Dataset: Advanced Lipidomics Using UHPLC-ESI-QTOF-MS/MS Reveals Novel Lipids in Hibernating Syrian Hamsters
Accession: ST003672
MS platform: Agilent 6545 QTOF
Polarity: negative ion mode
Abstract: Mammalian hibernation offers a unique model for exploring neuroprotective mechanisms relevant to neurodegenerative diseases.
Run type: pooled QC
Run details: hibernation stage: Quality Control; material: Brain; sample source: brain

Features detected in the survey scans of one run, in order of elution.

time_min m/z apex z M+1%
5.72 188.959 7.7e2 - -
5.73 782.533 1.6e3 1 46
5.73 468.406 1.6e3 1 36
5.73 1109.039 1.3e3 2 111
5.74 769.502 8.7e2 - -
5.75 1098.047 1.6e3 2 115
5.76 172.956 7.7e2 - -
5.77 551.012 1.1e3 - -
5.77 742.538 8.2e2 1 55
5.78 440.382 1.1e3 - -
5.78 445.368 8.9e2 - -
5.79 139.022 7.6e2 - -
5.80 1129.035 1.0e3 2 107
5.81 439.378 2.9e3 - -
5.81 633.014 8.3e2 - -
5.82 1077.042 2.1e3 2 140
5.82 807.503 1.4e3 - -
5.82 1045.523 1.1e3 1 57
5.82 411.383 9.9e2 1 42
5.82 519.281 9.8e2 - -
5.82 963.520 1.8e3 1 66
5.82 1088.033 1.6e3 2 117
5.84 808.509 7.6e2 - -
5.86 764.522 1.3e3 - -
5.87 514.323 8.5e2 - -
5.87 780.526 1.8e3 1 57
5.88 733.549 1.7e3 1 39
5.89 473.386 1.9e3 - -
5.90 439.321 1.1e3 1 45
5.91 146.966 2.0e3 - -
5.92 474.387 8.2e2 - -
5.92 200.892 7.8e2 - -
5.92 521.380 1.0e3 - -
5.93 907.533 2.7e3 1 62
5.93 188.959 9.0e2 - -
5.95 142.019 1.2e3 - -
5.98 965.517 1.3e3 - -
5.98 1186.533 1.0e3 1 54
5.99 1021.523 6.0e3 1 59
5.99 1103.526 3.0e3 1 63
5.99 1043.505 1.1e3 1 57
5.99 418.333 7.8e2 - -
6.00 172.830 1.3e3 - -
6.00 790.536 9.1e2 - -
6.01 793.502 6.4e3 1 47
6.01 1185.529 1.8e3 - -
6.02 391.358 1.2e3 - -
6.02 569.452 1.0e3 1 34
6.03 566.478 2.6e3 1 40
6.03 782.533 1.1e3 1 52
6.03 792.534 1.1e3 - -
6.03 790.502 8.1e2 1 57
6.03 282.950 7.9e2 - -
6.05 719.486 1.8e3 1 46
6.08 183.102 1.6e3 - -
6.09 1019.955 9.6e2 - -
6.09 341.198 7.6e2 - -
6.10 804.517 2.4e3 1 50
6.10 1211.544 9.6e2 1 64
6.10 915.598 9.0e2 - -
6.11 451.329 1.2e3 1 33
6.11 287.993 7.9e2 - -
6.11 1069.520 7.9e2 1 68
6.11 806.540 1.5e3 1 50
6.11 411.276 8.0e2 - -
6.12 965.536 6.3e3 1 60
6.12 1047.539 3.8e3 1 53
6.12 1129.542 1.8e3 1 53
6.12 449.338 1.1e3 - -
6.12 396.315 9.9e2 - -
6.12 759.564 8.6e2 1 46
6.13 882.528 3.8e3 - -
6.13 936.575 1.5e3 1 62
6.13 904.510 1.5e3 1 48
6.13 187.097 1.4e3 - -
6.13 991.530 8.0e2 - -
6.13 113.023 7.8e2 - -
6.14 469.297 1.9e3 - -
6.14 115.920 1.8e3 - -
6.14 226.163 1.0e3 - -
6.15 801.941 5.7e3 2 98
6.15 806.497 5.6e3 1 53
6.15 468.282 4.9e3 - -
6.15 816.518 1.4e3 1 46
6.15 482.297 1.2e3 1 46
6.15 319.230 1.2e3 - -
6.16 468.302 5.2e3 - -
6.16 771.931 4.1e3 2 72
6.16 1626.869 2.3e3 1 81
6.16 1566.849 2.1e3 1 106
6.16 171.065 1.6e3 - -
6.16 946.927 7.7e2 2 96
6.16 127.054 3.1e3 - -
6.16 305.214 2.4e3 1 20
6.16 149.978 2.4e3 - -
6.16 499.400 2.2e3 1 39
6.16 828.479 1.9e3 1 55
6.16 519.283 1.2e3 1 40
6.16 1648.851 1.1e3 1 98
6.16 126.058 7.9e2 - -
6.17 594.455 1.2e3 - -
6.17 766.538 7.8e2 1 61
6.18 745.501 4.7e3 1 41
6.18 481.425 1.0e3 - -
6.18 910.482 9.0e2 - -
6.18 936.437 7.9e2 - -
6.19 933.507 1.1e3 1 65
6.20 468.297 4.2e3 - -
6.20 851.505 1.7e3 1 55
6.20 831.537 9.5e2 - -
6.21 394.317 9.3e2 - -
6.21 185.081 1.0e3 - -
6.22 830.533 1.5e3 - -
6.23 859.532 1.3e3 - -
6.23 764.522 7.9e2 - -
6.25 1018.499 7.8e2 1 53
6.26 936.496 1.3e3 1 63
6.26 952.499 1.3e3 - -
6.27 916.510 2.6e3 1 59
6.27 862.558 1.1e3 - -
6.28 998.513 9.1e2 1 83
6.29 854.495 2.7e3 1 46
6.29 780.517 1.4e3 1 53
6.30 953.002 1.0e3 2 68
6.31 117.019 9.0e2 - -
6.31 782.497 4.1e3 1 50
6.32 877.520 1.4e3 - -
6.33 1008.527 8.0e2 1 53
6.34 904.542 3.8e3 1 45
6.34 792.517 1.3e3 1 54
6.35 912.575 2.9e3 1 60
6.35 804.479 1.3e3 1 48
6.35 986.544 1.2e3 - -
6.35 994.577 8.8e2 1 65
6.35 959.522 7.7e2 1 71
6.38 942.487 1.2e3 2 97
6.39 779.591 1.4e3 - -
6.40 102.974 1.1e3 - -
6.41 842.495 8.5e2 1 46
6.41 760.492 2.8e3 1 47
6.42 188.959 7.7e2 - -
6.43 453.394 2.6e3 - -
6.43 859.532 1.5e3 1 56
6.43 1179.735 9.0e2 1 72
6.44 167.975 1.4e3 - -
6.46 771.517 3.4e3 1 48
6.46 758.497 1.1e3 - -
6.47 931.494 3.2e3 2 92
6.47 809.516 2.1e3 - -
6.49 379.357 1.7e3 1 30
6.49 838.560 1.2e3 - -
6.50 830.494 1.2e3 1 64
6.50 774.511 1.1e3 1 48
6.50 972.495 1.0e3 2 146
6.51 892.510 1.5e3 1 80
6.52 767.497 1.3e3 - -
6.54 871.533 3.8e3 1 57
6.55 659.464 2.8e3 1 39
6.56 1052.558 9.6e2 1 56
6.56 867.537 7.9e2 - -
6.57 848.555 4.3e3 1 48
6.57 468.281 3.0e3 - -
6.57 970.553 2.5e3 1 46
6.57 992.533 9.0e2 - -
6.59 759.496 4.2e3 - -
6.59 788.523 2.0e3 1 53
6.59 914.543 9.4e2 - -
6.59 582.368 8.3e2 - -
6.59 688.457 7.9e2 - -
6.60 803.523 1.4e3 1 58
6.60 626.465 8.8e2 - -
6.61 625.462 1.3e3 - -
6.61 843.538 1.2e3 1 52
6.65 800.523 1.5e3 1 44
6.66 736.492 4.5e3 1 48
6.66 874.570 1.9e3 1 56
6.66 818.494 9.7e2 1 56
6.68 836.523 1.2e3 1 59
6.68 160.934 8.7e2 - -
6.68 232.170 7.8e2 - -
6.69 170.832 1.9e3 - -
6.69 794.517 1.1e3 - -
6.69 791.485 8.5e2 1 57
6.70 773.532 1.8e3 1 53
6.70 795.517 9.8e2 1 42
6.71 747.496 1.3e3 1 48
6.71 793.513 2.2e3 - -
6.71 146.967 1.7e3 - -
6.71 188.960 7.7e2 - -
6.72 814.539 3.0e3 1 49
6.73 869.553 2.1e3 1 53
6.75 786.507 4.7e3 1 48
6.75 750.507 7.7e2 - -
6.76 809.517 5.8e3 1 43
6.76 824.555 2.5e3 1 51
6.76 868.510 1.1e3 1 65
6.76 859.533 1.3e3 1 48
6.77 806.496 8.4e2 - -
6.78 439.320 1.4e3 - -
6.78 454.398 9.1e2 - -
6.79 760.492 1.5e3 1 57
6.81 228.938 1.6e3 - -
6.81 864.574 1.5e3 1 53
6.83 832.560 3.7e3 1 50
6.83 403.357 1.5e3 1 34
6.84 885.548 1.9e3 1 55
6.84 764.522 1.2e3 1 57
6.84 154.947 1.0e3 - -
6.85 843.528 1.0e3 - -
6.86 685.480 2.0e3 1 55
6.86 785.517 8.2e2 - -
6.86 817.499 7.6e2 - -
6.87 779.522 2.5e3 1 49
6.87 860.607 8.2e2 - -
6.88 776.523 2.1e3 1 52
6.89 168.971 4.8e3 - -
6.91 1006.009 1.4e3 1 25
6.91 1081.541 9.2e2 - -
6.91 838.546 7.9e2 - -
6.91 858.576 2.7e3 1 50
6.92 917.536 2.1e3 1 62
6.93 999.539 1.5e3 - -
6.93 991.552 1.5e3 1 65
6.93 850.570 9.8e2 - -
6.94 723.496 2.1e3 1 45
6.95 1073.555 8.6e2 1 68
6.96 120.923 8.6e2 - -
6.96 792.545 7.6e2 - -
6.99 790.538 4.8e3 1 51
7.00 762.507 2.0e3 1 48
7.01 265.007 9.4e2 - -
7.02 496.439 7.7e2 - -
7.03 809.510 3.5e3 - -
7.03 844.547 8.5e2 - -
7.05 890.563 1.3e3 - -
7.06 721.502 3.7e3 1 47
7.06 717.008 7.7e2 - -
7.07 508.473 1.2e3 1 41
7.08 571.468 3.2e3 1 44
7.08 544.449 1.5e3 1 57
7.08 997.012 1.4e3 - -
7.09 943.551 1.1e3 1 63
7.09 797.532 1.1e3 - -
7.09 213.185 7.9e2 - -
7.10 812.529 1.0e3 - -
7.11 438.322 8.0e2 - -
7.11 814.557 1.0e3 - -
7.11 570.501 1.0e3 - -
7.11 622.465 9.8e2 - -
7.13 393.317 9.3e2 - -
7.14 925.586 2.7e3 - -
7.14 213.058 1.0e3 - -
7.15 395.313 3.1e3 - -
7.15 1007.589 1.5e3 1 70
7.15 699.487 1.3e3 - -
7.15 325.310 9.4e2 - -
7.16 409.277 6.3e3 - -
7.16 843.583 5.3e3 1 51
7.16 121.029 1.4e3 - -
7.16 127.076 8.4e2 - -
7.16 459.326 5.2e3 1 37
7.16 1131.557 4.5e3 1 60
7.16 1213.561 1.9e3 1 70
7.16 1071.536 1.6e3 1 58
7.16 926.588 1.4e3 1 40
7.16 911.524 1.4e3 1 46
7.16 653.499 9.9e2 1 42
7.16 787.574 9.6e2 - -
7.16 468.413 8.5e2 - -
7.17 511.349 3.3e3 - -
7.17 993.542 1.9e3 1 53
7.17 943.511 1.1e3 - -
7.17 1075.544 9.0e2 1 55
7.18 829.520 2.3e3 1 62
7.18 964.507 1.2e3 - -
7.18 495.441 9.2e2 - -
7.19 970.524 8.2e2 - -
7.21 383.174 9.3e2 - -
7.21 508.356 1.9e3 1 51
7.21 847.443 1.0e3 1 72
7.21 860.520 8.5e2 - -
7.21 1693.046 7.9e2 - -
7.22 659.467 5.0e3 1 40
7.22 884.590 1.9e3 - -
7.22 796.530 1.2e3 - -
7.22 985.474 1.2e3 1 91
7.22 953.554 1.1e3 1 80
7.22 1186.527 8.9e2 - -
7.23 774.515 4.1e3 - -
7.23 932.551 3.8e3 - -
7.23 810.528 3.1e3 1 54
7.23 795.517 2.1e3 - -
7.23 849.527 1.8e3 1 52
7.23 766.547 1.3e3 1 45
7.23 735.496 1.3e3 1 53
7.23 337.204 1.2e3 - -
7.23 133.010 1.1e3 - -
7.23 913.542 1.0e3 - -
7.23 298.156 1.0e3 - -
7.23 1671.065 1.0e3 1 53
7.23 341.198 9.5e2 - -
7.23 1496.041 8.6e2 1 79
7.24 124.966 5.4e3 - -
7.24 818.533 4.6e3 1 64
7.24 293.176 3.9e3 - -
7.24 743.502 3.9e3 1 55
7.24 265.148 3.6e3 1 23
7.24 859.519 2.8e3 - -
7.24 846.548 1.5e3 - -
7.24 120.923 1.3e3 - -
7.24 561.350 1.1e3 - -
7.24 1045.460 9.9e2 - -
7.24 1692.043 9.9e2 - -
7.24 934.453 8.1e2 1 61
7.25 498.358 6.2e3 - -
7.25 452.356 4.5e3 - -
7.25 309.173 2.4e3 1 21
7.25 353.202 1.9e3 - -
7.25 863.570 1.8e3 - -
7.25 485.273 1.8e3 1 31
7.25 954.488 1.7e3 - -
7.25 419.302 1.6e3 1 44
7.25 902.534 1.4e3 1 60
7.25 711.496 1.3e3 - -
7.25 872.484 1.2e3 - -
7.25 852.583 1.1e3 1 58
7.25 397.225 1.1e3 - -
7.25 537.344 1.0e3 - -
7.25 139.007 8.0e2 - -
7.26 1102.519 6.4e3 1 64
7.26 319.231 5.0e3 1 21
7.26 151.995 4.3e3 - -
7.26 127.054 2.9e3 - -
7.26 393.373 1.8e3 - -
7.26 896.503 1.3e3 - -
7.26 1126.461 1.0e3 1 69
7.26 879.495 1.0e3 - -
7.26 928.550 9.3e2 1 57
7.26 632.448 8.6e2 1 54
7.26 882.548 8.0e2 1 65
7.26 776.540 5.5e3 1 52
7.26 297.152 4.8e3 - -
7.26 119.924 3.3e3 - -
7.26 523.331 1.8e3 - -
7.26 850.567 1.8e3 1 54
7.26 786.571 1.7e3 - -
7.26 172.998 1.5e3 - -
7.26 1670.061 9.8e2 - -
7.26 1208.464 9.4e2 1 70
7.26 521.274 7.9e2 - -
7.26 1661.992 7.8e2 - -
7.27 803.563 5.3e3 1 63
7.27 864.498 5.2e3 1 52
7.27 806.575 2.9e3 1 56
7.27 1044.457 2.0e3 - -
7.27 825.582 1.7e3 - -
7.27 941.520 1.6e3 - -
7.27 533.360 1.3e3 1 44
7.27 489.375 1.1e3 - -
7.27 712.497 8.7e2 - -
7.27 807.528 8.7e2 - -
7.27 126.058 8.1e2 - -
7.27 313.168 8.1e2 - -
7.27 489.316 8.0e2 - -
7.28 911.564 3.7e3 1 58
7.28 1184.521 3.0e3 1 68
7.28 946.501 2.1e3 1 53
7.28 497.360 2.1e3 - -
7.28 1266.523 1.4e3 1 57
7.28 1028.504 1.2e3 1 52
7.28 1226.509 1.1e3 1 58
7.28 628.284 1.1e3 1 36
7.28 955.491 9.1e2 - -
7.28 1036.490 8.7e2 - -
7.28 897.505 8.1e2 - -
7.28 401.241 7.8e2 - -
7.29 507.354 4.7e3 - -
7.29 800.588 1.1e3 1 67
7.29 1308.512 9.7e2 - -
7.29 710.286 9.5e2 - -
7.29 568.262 8.3e2 - -
7.30 740.567 4.7e3 1 42
7.30 976.467 9.0e2 - -
7.30 785.574 8.4e2 - -
7.30 1662.994 7.9e2 - -
7.31 833.552 3.5e3 - -
7.31 847.550 1.3e3 - -
7.31 960.494 1.2e3 - -
7.31 524.333 9.9e2 1 41
7.31 978.504 8.7e2 - -
7.31 878.492 1.7e3 - -
7.31 521.368 1.6e3 - -
7.31 914.468 9.2e2 - -
7.32 279.182 8.6e2 - -
7.32 919.505 8.5e2 - -
7.32 792.289 8.3e2 - -
7.32 814.271 7.7e2 - -
7.33 832.548 5.9e3 - -
7.33 735.540 2.1e3 1 47
7.33 421.297 1.4e3 - -
